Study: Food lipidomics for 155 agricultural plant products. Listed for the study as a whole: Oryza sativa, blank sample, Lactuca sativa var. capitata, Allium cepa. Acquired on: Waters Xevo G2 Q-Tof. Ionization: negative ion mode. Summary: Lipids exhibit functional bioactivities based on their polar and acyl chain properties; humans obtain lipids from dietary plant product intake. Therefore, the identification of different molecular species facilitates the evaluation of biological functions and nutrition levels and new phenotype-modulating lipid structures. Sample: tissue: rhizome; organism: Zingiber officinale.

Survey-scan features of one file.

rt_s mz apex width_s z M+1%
397 915.697 3.0e2 2 - -
398 856.655 5.2e2 3 - -
398 144.882 4.3e2 2 - -
398 299.205 3.9e2 2 - -
398 1444.942 2.0e2 3 - -
398 884.631 1.6e2 3 - -
398 879.669 6.4e2 1 - -
398 1212.880 5.3e2 2 - -
398 1058.775 4.7e2 2 - -
398 123.055 2.6e2 2 - -
398 1033.800 2.1e2 2 - -
398 1443.969 2.1e2 2 - -
398 830.592 1.8e2 2 - -
398 134.037 1.6e2 2 - -
398 1019.773 7.5e2 5 - -
398 904.678 3.9e2 2 - -
398 144.879 3.2e2 2 - -
398 693.443 3.0e2 5 - -
398 158.975 8.7e2 11 - -
398 1140.823 5.4e2 2 - -
398 1139.801 4.8e2 8 - -
398 928.702 3.8e2 3 - -
398 983.763 2.6e2 2 - -
398 101.935 2.2e2 3 - -
398 199.803 1.8e2 2 - -
399 673.470 6.0e2 5 1 28
399 697.474 4.2e2 5 - -
399 485.289 3.6e2 2 - -
399 1086.791 3.0e2 5 - -
399 758.462 2.0e2 2 - -
399 1184.829 4.4e2 2 - -
399 904.692 4.4e2 5 - -
399 1201.842 3.7e2 2 - -
399 1172.814 3.7e2 2 - -
399 1124.779 2.5e2 4 - -
399 136.052 2.1e2 7 - -
399 1019.788 8.2e2 2 - -
399 696.460 5.6e2 2 - -
399 982.773 5.1e2 2 - -
399 142.883 2.7e2 4 - -
399 1068.750 1.8e2 4 - -
400 877.672 5.5e2 5 - -
400 1059.790 3.0e2 2 - -
400 1080.808 2.4e2 2 - -
400 197.811 2.2e2 4 - -
400 769.668 1.6e2 1 - -
400 914.701 3.8e2 3 - -
400 144.883 3.8e2 2 - -
400 1085.786 8.6e2 3 - -
400 1166.837 8.4e2 6 1 96
400 669.456 6.0e2 7 - -
400 142.041 2.5e2 2 - -
400 1202.849 1.9e2 3 - -
400 752.670 4.4e2 3 - -
400 1443.990 3.3e2 3 - -
400 1044.750 1.8e2 3 - -
401 1072.766 3.8e2 3 - -
401 694.682 2.6e2 2 - -
401 657.586 2.4e2 4 - -
402 1070.777 6.1e2 6 - -
402 889.692 4.0e2 3 - -
402 1171.813 2.5e2 4 - -
402 1080.782 1.6e2 4 - -
402 322.715 2.9e2 4 - -
402 940.722 2.0e2 4 - -
402 1043.747 1.7e2 3 - -
403 1105.753 6.1e2 3 1 63
403 1108.710 4.0e2 4 - -
403 1071.780 6.6e2 5 - -
403 299.199 6.4e2 3 - -
403 1126.836 5.9e2 12 - -
403 1075.759 4.2e2 4 1 105
403 1085.771 3.2e2 2 - -
403 116.929 2.6e2 2 - -
404 913.718 7.1e2 4 - -
404 632.573 2.8e2 3 - -
404 1004.796 1.6e2 4 - -
404 1129.792 6.1e2 5 1 58
405 180.839 6.4e2 10 - -
405 696.472 5.2e2 5 - -
405 1138.806 4.1e2 3 - -
405 1185.868 3.7e2 4 - -
405 134.038 1.6e2 3 - -
406 1448.921 5.3e2 2 - -
406 1166.830 5.2e2 3 - -
406 1212.858 3.4e2 4 - -
406 485.277 3.2e2 3 - -
406 1171.844 2.2e2 7 - -
406 109.039 5.7e2 4 - -
406 1168.833 5.1e2 4 - -
406 320.717 3.1e2 6 - -
406 913.695 2.2e2 6 - -
406 187.941 1.8e2 2 - -
406 673.481 4.0e2 2 - -
406 142.882 3.2e2 2 - -
406 134.034 2.5e2 6 - -
406 870.613 2.2e2 3 - -
407 1447.952 8.3e2 6 1 34
407 158.974 6.2e2 3 - -
407 299.204 5.4e2 7 - -
407 696.466 5.3e2 1 - -
407 1127.841 4.3e2 7 - -
407 710.667 2.9e2 2 - -
407 1199.842 2.6e2 2 - -
407 1094.830 1.9e2 2 - -
407 122.031 1.6e2 2 - -
407 1081.806 4.4e2 4 - -
407 1251.776 3.4e2 3 - -
407 1105.758 2.4e2 1 1 50
407 1080.786 4.3e2 2 - -
408 758.456 1.8e2 2 - -
408 187.936 1.7e2 4 - -
408 201.960 1.7e2 2 - -
408 1008.791 5.0e2 1 - -
408 1155.843 6.5e2 2 - -
408 1133.721 4.6e2 2 - -
408 1170.820 4.0e2 2 - -
408 914.687 1.9e2 2 - -
408 1005.774 1.8e2 3 - -
408 669.449 2.9e2 1 1 61
408 1098.787 2.5e2 2 - -
408 1202.891 2.0e2 3 - -
408 159.975 2.0e2 2 - -
409 734.469 3.1e2 2 - -
409 868.662 2.0e2 3 - -
409 1080.797 7.7e2 5 - -
409 673.471 3.9e2 3 - -
409 771.405 3.6e2 2 - -
409 136.050 2.9e2 1 - -
409 869.678 2.4e2 2 - -
409 1036.788 8.0e2 4 - -
409 1101.802 3.4e2 1 - -
409 1118.765 2.3e2 2 - -
409 1280.931 2.3e2 2 - -
409 245.940 2.0e2 2 - -
409 1005.763 5.2e2 3 - -
409 1250.788 1.8e2 2 - -
410 109.042 5.8e2 6 - -
410 699.499 1.7e2 1 - -
410 121.034 1.6e2 2 - -
410 1131.769 5.2e2 1 - -
410 1059.820 5.1e2 2 - -
410 1175.800 3.8e2 3 - -
410 1156.828 3.4e2 2 - -
410 1140.807 2.0e2 3 - -
410 1097.777 5.5e2 4 - -
410 1133.723 4.0e2 2 - -
410 1037.784 2.5e2 2 - -
411 197.807 3.0e2 4 - -
411 1123.809 2.4e2 2 - -
411 942.724 5.8e2 3 1 43
411 1126.821 4.2e2 3 - -
411 870.623 3.0e2 2 - -
411 1168.864 2.8e2 2 - -
411 299.203 4.8e2 3 - -
411 1007.782 2.7e2 2 - -
411 1132.763 2.4e2 3 - -
411 1199.869 7.6e2 5 1 29
411 1060.807 5.6e2 3 - -
411 1127.860 4.2e2 5 - -
411 734.462 2.0e2 3 - -
412 1052.760 2.6e2 1 - -
412 754.695 2.4e2 3 - -
412 180.841 6.4e2 5 - -
412 1059.802 8.2e2 4 - -
412 180.837 5.9e2 2 - -
412 1078.774 4.8e2 4 - -
412 1101.791 3.0e2 2 - -
413 1445.961 7.9e2 2 - -
413 480.488 3.3e2 2 - -
413 1113.745 2.8e2 2 - -
413 944.727 2.5e2 1 - -
413 696.468 6.8e2 3 - -
413 1446.945 6.2e2 4 - -
413 845.707 3.4e2 2 - -
413 1170.831 2.8e2 2 - -
413 320.710 2.4e2 4 - -
413 1098.812 1.6e2 2 - -
413 1180.855 8.5e2 5 - -
413 942.708 6.3e2 3 - -
413 479.487 6.0e2 2 - -
413 699.490 3.3e2 3 - -
413 1168.845 3.1e2 3 - -
413 1182.851 2.3e2 1 - -
413 1174.794 1.9e2 2 - -
413 1060.833 4.1e2 2 - -
413 1054.751 2.9e2 3 - -
413 191.017 2.2e2 2 - -
414 1175.761 2.6e2 2 - -
414 219.846 1.8e2 3 - -
414 1052.736 6.7e2 1 1 55
414 696.477 6.3e2 3 - -
414 1079.776 5.1e2 3 - -
414 916.696 3.8e2 2 1 56
414 669.448 3.0e2 2 - -
414 1200.873 2.6e2 3 - -
414 1051.760 4.4e2 4 - -
414 1181.855 3.9e2 10 1 95
414 1126.840 3.6e2 2 - -
414 195.812 2.7e2 2 - -
